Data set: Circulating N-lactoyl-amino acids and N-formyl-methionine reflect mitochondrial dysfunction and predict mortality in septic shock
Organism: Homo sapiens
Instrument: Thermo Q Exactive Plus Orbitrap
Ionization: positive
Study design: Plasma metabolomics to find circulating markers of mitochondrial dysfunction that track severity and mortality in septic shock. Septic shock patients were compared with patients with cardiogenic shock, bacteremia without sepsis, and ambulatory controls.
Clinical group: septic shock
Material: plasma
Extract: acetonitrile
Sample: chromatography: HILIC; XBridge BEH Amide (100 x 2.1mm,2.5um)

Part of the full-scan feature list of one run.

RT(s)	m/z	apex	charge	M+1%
189	272.086	4.0e5	-	-
189	80.948	3.6e5	-	-
189	316.154	2.9e5	2	34
189	195.099	2.1e5	-	-
189	118.065	1.8e5	-	-
189	456.201	1.6e5	-	-
189	83.278	1.5e5	-	-
189	226.068	1.1e5	-	-
189	110.035	8.4e4	-	-
189	132.065	7.0e4	-	-
189	325.017	6.7e4	-	-
189	83.389	5.9e4	-	-
189	373.274	3.9e4	-	-
189	83.049	3.8e4	-	-
189	99.066	3.2e4	-	-
190	257.113	4.3e5	-	-
190	396.162	3.4e5	-	-
190	138.055	3.3e5	-	-
190	274.201	3.1e5	-	-
190	188.070	2.0e5	-	-
190	186.076	1.6e5	-	-
190	82.945	1.4e5	-	-
190	119.035	1.1e5	-	-
190	285.123	8.5e4	-	-
190	98.919	4.5e4	-	-
191	158.118	2.1e5	-	-
191	251.102	1.9e5	-	-
191	96.922	1.7e5	-	-
191	245.076	1.4e5	-	-
191	399.162	1.3e5	-	-
191	457.204	9.6e4	-	-
192	172.119	9.0e5	-	-
192	80.049	5.5e5	-	-
192	370.171	5.1e5	-	-
192	193.163	2.0e5	-	-
192	302.196	1.5e5	-	-
193	227.116	8.3e5	-	-
193	332.243	7.3e5	1	23
193	226.082	5.7e5	-	-
193	152.022	4.6e5	-	-
193	307.065	1.6e5	-	-
195	371.166	4.9e5	-	-
196	99.043	3.3e5	-	-
196	155.093	1.7e5	-	-
196	170.092	1.6e5	-	-
196	72.044	1.4e5	-	-
196	71.048	1.1e5	-	-
196	92.037	9.4e4	-	-
196	71.177	6.5e4	-	-
197	112.050	6.8e5	-	-
197	279.131	4.0e5	-	-
197	86.071	3.8e5	-	-
197	258.108	2.4e5	-	-
198	104.107	2.0e5	-	-
198	153.058	1.2e5	-	-
199	761.587	7.8e4	-	-
200	86.071	3.0e5	-	-
200	454.292	1.2e5	-	-
202	127.123	1.7e5	-	-
202	272.185	1.3e5	-	-
202	248.059	9.9e4	-	-
203	96.044	2.9e5	-	-
203	426.321	2.4e5	1	32
203	284.185	1.1e5	-	-
203	782.568	9.4e4	-	-
203	167.069	7.1e4	-	-
203	496.339	6.8e4	-	-
204	312.130	6.8e5	1	12
204	114.107	3.1e5	-	-
204	180.088	2.3e5	-	-
204	167.045	1.4e5	-	-
204	127.039	1.2e5	-	-
204	296.214	9.5e4	-	-
204	269.074	7.9e4	-	-
205	142.086	3.9e5	-	-
205	310.216	2.4e5	-	-
205	285.123	1.2e5	-	-
205	110.071	8.5e4	-	-
205	378.177	6.7e4	-	-
205	351.066	5.6e4	-	-
205	373.273	5.4e4	-	-
205	299.237	3.4e4	-	-
206	265.158	5.7e5	1	22
206	229.082	3.3e5	1	17
206	194.117	3.1e5	-	-
206	368.253	2.2e5	2	48
206	133.049	2.2e5	-	-
206	257.149	1.8e5	-	-
206	211.071	1.7e5	-	-
206	181.061	1.7e5	-	-
206	156.077	1.4e5	-	-
206	157.061	1.4e5	-	-
206	97.028	1.2e5	-	-
206	735.499	7.4e4	-	-
206	152.057	6.0e4	-	-
206	212.074	4.4e4	-	-
206	159.117	4.2e4	-	-
206	292.154	3.5e4	-	-
206	187.126	3.0e4	-	-
208	100.112	3.7e5	-	-
208	486.248	2.8e5	1	29
208	139.050	2.0e5	-	-
208	159.051	6.6e4	-	-
208	164.057	6.3e4	-	-
208	318.227	5.4e4	-	-
208	175.053	4.1e4	-	-
208	213.160	3.9e4	-	-
208	408.179	3.5e4	-	-
208	156.138	3.4e4	-	-
209	125.163	3.2e5	-	-
209	116.107	3.0e5	-	-
209	179.147	9.3e4	-	-
209	116.054	9.0e4	-	-
209	176.128	8.3e4	-	-
209	224.128	8.1e4	-	-
209	122.023	5.3e4	-	-
209	127.098	3.4e4	-	-
210	259.092	2.8e5	1	11
210	111.055	2.0e5	-	-
210	79.228	1.1e5	-	-
210	309.146	8.0e4	-	-
210	153.066	7.8e4	-	-
210	223.071	7.7e4	-	-
210	149.071	6.8e4	-	-
210	193.061	3.5e4	-	-
210	211.118	3.4e4	-	-
211	376.096	2.5e5	-	-
211	377.145	2.0e5	-	-
211	143.081	6.6e4	-	-
211	583.323	4.8e4	-	-
211	232.027	3.8e4	-	-
213	603.292	2.2e5	1	34
213	171.088	1.8e5	-	-
213	102.128	1.4e5	-	-
213	621.303	1.3e5	-	-
213	122.096	1.3e5	-	-
213	79.006	9.4e4	-	-
213	99.044	6.0e4	-	-
213	599.318	5.9e4	-	-
213	103.021	3.7e4	-	-
213	339.289	3.6e4	-	-
213	112.112	3.3e4	-	-
213	194.102	3.2e4	-	-
213	112.087	3.2e4	-	-
213	205.122	3.1e4	-	-
214	126.066	8.1e5	1	5
214	150.112	5.9e5	-	-
214	240.159	4.0e5	1	16
214	154.072	2.2e5	-	-
214	133.032	2.1e5	-	-
214	583.255	1.5e5	1	38
214	160.133	1.4e5	-	-
214	430.295	1.3e5	1	27
214	207.049	9.9e4	-	-
214	581.308	9.5e4	-	-
214	79.450	9.5e4	-	-
214	597.303	6.6e4	-	-
214	589.301	6.3e4	-	-
214	182.052	4.8e4	-	-
214	222.149	3.7e4	-	-
214	606.060	3.5e4	-	-
214	115.021	3.2e4	-	-
214	84.081	3.2e4	-	-
215	298.114	4.3e5	1	12
215	330.227	2.2e5	1	20
215	258.170	2.1e5	1	15
215	197.128	2.0e5	-	-
215	579.292	9.9e4	-	-
215	150.058	8.9e4	-	-
215	88.063	7.6e4	-	-
215	285.026	7.5e4	-	-
215	104.053	4.2e4	-	-
215	244.093	4.1e4	-	-
215	87.092	3.8e4	-	-
215	167.056	3.1e4	-	-
216	112.051	3.6e5	-	-
216	182.067	3.5e5	-	-
216	192.069	2.7e5	-	-
216	181.037	2.5e5	-	-
216	416.191	2.4e5	1	22
216	344.041	2.2e5	-	-
216	528.262	1.6e5	1	24
216	232.043	1.4e5	-	-
216	289.041	1.3e5	-	-
216	397.044	1.3e5	-	-
216	512.267	1.2e5	-	-
216	555.055	8.9e4	-	-
216	363.144	8.6e4	-	-
216	227.175	8.5e4	-	-
216	259.104	7.8e4	-	-
216	144.102	7.8e4	-	-
216	167.091	6.9e4	-	-
216	158.118	6.4e4	-	-
216	872.075	6.1e4	-	-
216	133.043	5.2e4	-	-
216	174.058	4.8e4	-	-
216	185.067	4.4e4	-	-
216	146.063	4.3e4	-	-
216	81.033	3.8e4	-	-
216	545.289	3.8e4	-	-
216	346.038	3.4e4	-	-
216	303.170	3.2e4	-	-
216	146.117	3.1e4	-	-
218	245.149	4.0e5	1	11
218	129.055	1.1e5	-	-
218	111.044	1.1e5	-	-
218	219.076	1.0e5	-	-
218	83.049	9.5e4	-	-
218	510.252	8.9e4	-	-
218	509.335	8.1e4	-	-
218	447.050	7.8e4	-	-
218	316.154	6.0e4	-	-
218	321.181	5.4e4	-	-
218	876.069	4.8e4	1	68
218	871.077	4.5e4	-	-
218	464.191	4.5e4	-	-
218	819.071	3.8e4	-	-
218	417.555	3.1e4	-	-
219	547.304	2.8e5	1	27
219	454.292	2.5e5	1	26
219	530.278	1.6e5	-	-
219	450.321	6.9e4	-	-
219	254.102	6.7e4	-	-
219	574.241	5.4e4	-	-
219	196.067	4.1e4	-	-
219	71.037	3.9e4	-	-
220	243.134	7.8e5	1	13
220	207.113	4.5e5	1	11
220	157.072	3.2e5	-	-
220	147.065	1.9e5	-	-
220	503.050	1.9e5	-	-
220	124.039	1.9e5	-	-
220	495.062	1.6e5	-	-
220	301.139	1.6e5	-	-
220	148.043	1.5e5	-	-
220	478.197	1.5e5	1	31
220	141.999	9.3e4	-	-
220	449.337	9.1e4	-	-
220	368.253	8.5e4	-	-
220	445.053	6.4e4	-	-
220	630.420	6.2e4	-	-
220	113.071	5.8e4	-	-
220	226.107	4.3e4	-	-
220	95.024	4.2e4	-	-
220	299.258	3.9e4	-	-
220	123.989	3.9e4	-	-
220	209.092	3.4e4	-	-
220	145.061	3.0e4	-	-
220	549.064	3.0e4	-	-
221	448.050	8.7e5	-	-
221	179.040	8.3e5	-	-
221	177.043	7.9e5	-	-
221	391.053	7.9e5	-	-
221	393.050	7.7e5	-	-
221	136.076	7.2e5	-	-
221	285.047	6.5e5	-	-
221	499.056	6.0e5	-	-
221	497.059	4.7e5	-	-
221	501.053	4.7e5	-	-
221	442.059	4.6e5	-	-
221	395.047	4.5e5	-	-
221	283.050	4.3e5	-	-
221	412.305	4.3e5	1	30
221	287.044	4.2e5	-	-
221	450.047	3.6e5	-	-
221	389.056	3.6e5	-	-
221	707.075	3.4e5	1	9
221	171.076	3.0e5	-	-
221	83.060	2.8e5	-	-
221	554.056	2.4e5	-	-
221	552.059	2.3e5	-	-
221	553.058	2.3e5	-	-
221	101.071	2.2e5	-	-
221	721.054	1.9e5	-	-
221	341.247	1.6e5	-	-
221	219.113	1.6e5	-	-
221	319.165	1.5e5	-	-
221	359.258	1.5e5	-	-
221	323.171	1.5e5	-	-
221	79.228	1.5e5	-	-
221	550.062	1.3e5	-	-
221	605.061	1.3e5	-	-
221	113.107	1.3e5	-	-
221	339.047	1.3e5	-	-
221	551.061	1.2e5	-	-
221	79.006	1.2e5	-	-
221	230.046	1.1e5	-	-
221	332.243	1.1e5	-	-
221	660.063	1.1e5	-	-
221	272.185	1.1e5	-	-
221	98.060	9.4e4	-	-
221	658.065	8.9e4	-	-
221	556.053	8.6e4	-	-
221	452.044	8.6e4	-	-
221	341.044	7.9e4	-	-
221	662.060	7.7e4	-	-
221	505.047	7.7e4	-	-
221	874.073	7.3e4	-	-
221	337.050	7.0e4	-	-
221	234.040	6.8e4	-	-
221	79.672	6.2e4	-	-
221	383.331	6.0e4	-	-
221	723.052	5.8e4	-	-
221	664.056	5.7e4	-	-
221	105.090	5.5e4	-	-
221	78.784	5.5e4	-	-
221	392.050	5.4e4	-	-
221	595.348	5.3e4	-	-
221	316.095	5.2e4	-	-
221	656.069	4.8e4	-	-
221	246.124	4.4e4	-	-
221	194.070	4.3e4	-	-
221	209.103	4.2e4	-	-
221	378.177	4.0e4	-	-
221	253.216	3.7e4	-	-
221	399.041	3.7e4	-	-
221	312.547	3.7e4	-	-
221	301.154	3.6e4	-	-
221	449.047	3.6e4	-	-
221	279.232	3.5e4	-	-
221	297.242	3.3e4	-	-
221	101.060	3.3e4	-	-
221	183.035	3.2e4	-	-
221	870.078	3.1e4	-	-
221	183.102	3.1e4	-	-
223	205.064	4.9e5	1	11
223	74.096	4.8e5	-	-
223	127.050	3.0e5	-	-
223	266.115	2.6e5	-	-
223	76.039	2.2e5	-	-
223	302.123	1.9e5	-	-
223	88.087	1.5e5	-	-
223	126.022	1.4e5	-	-
223	256.154	1.2e5	-	-
223	128.045	1.1e5	-	-
223	159.076	9.9e4	-	-
223	593.333	9.5e4	1	46
223	649.323	9.5e4	1	44
223	456.331	8.6e4	-	-
223	651.338	6.9e4	-	-
223	145.032	6.1e4	-	-
223	168.033	6.0e4	-	-
223	192.065	5.6e4	-	-
223	198.043	5.5e4	-	-
223	254.138	4.2e4	-	-
223	88.112	4.1e4	-	-
223	418.553	4.0e4	-	-
223	105.070	3.8e4	-	-
223	821.069	3.2e4	-	-
223	112.076	3.1e4	-	-
224	144.066	4.5e5	1	12
224	114.055	4.3e5	-	-
224	174.076	3.5e5	-	-
224	188.128	3.1e5	-	-
224	86.060	2.5e5	-	-
224	153.041	2.3e5	-	-
224	301.118	2.0e5	-	-
224	142.123	1.9e5	-	-
224	445.595	1.6e5	2	44
224	172.097	1.6e5	-	-
224	157.061	1.6e5	-	-
224	240.102	1.6e5	-	-
224	160.097	1.6e5	-	-
224	155.056	1.2e5	-	-
224	141.066	1.2e5	-	-
224	138.055	1.1e5	-	-
224	124.112	1.1e5	-	-
224	146.081	9.6e4	-	-
224	198.062	9.3e4	-	-
224	259.050	9.2e4	-	-
224	108.081	8.5e4	-	-
224	125.096	8.5e4	-	-
224	224.092	8.2e4	-	-
224	153.091	8.1e4	-	-
224	120.011	7.9e4	-	-
224	271.227	7.6e4	-	-
224	190.107	7.4e4	-	-
224	168.065	7.1e4	-	-
224	158.081	7.0e4	-	-
224	217.107	6.4e4	-	-
224	332.134	5.9e4	-	-
224	155.070	5.6e4	-	-
224	95.086	4.7e4	-	-
224	131.082	4.7e4	-	-
224	137.060	4.6e4	-	-
224	109.101	4.4e4	-	-
224	127.075	4.2e4	-	-
224	118.050	4.0e4	-	-
224	115.095	4.0e4	-	-
224	184.097	3.9e4	-	-
224	173.081	3.9e4	-	-
224	81.070	3.6e4	-	-
224	171.101	3.6e4	-	-
224	185.117	3.6e4	-	-
224	269.211	3.5e4	-	-
224	329.005	3.1e4	-	-
224	190.144	3.0e4	-	-
225	169.061	8.6e5	1	7
225	113.060	6.8e5	-	-
225	182.048	3.8e5	-	-
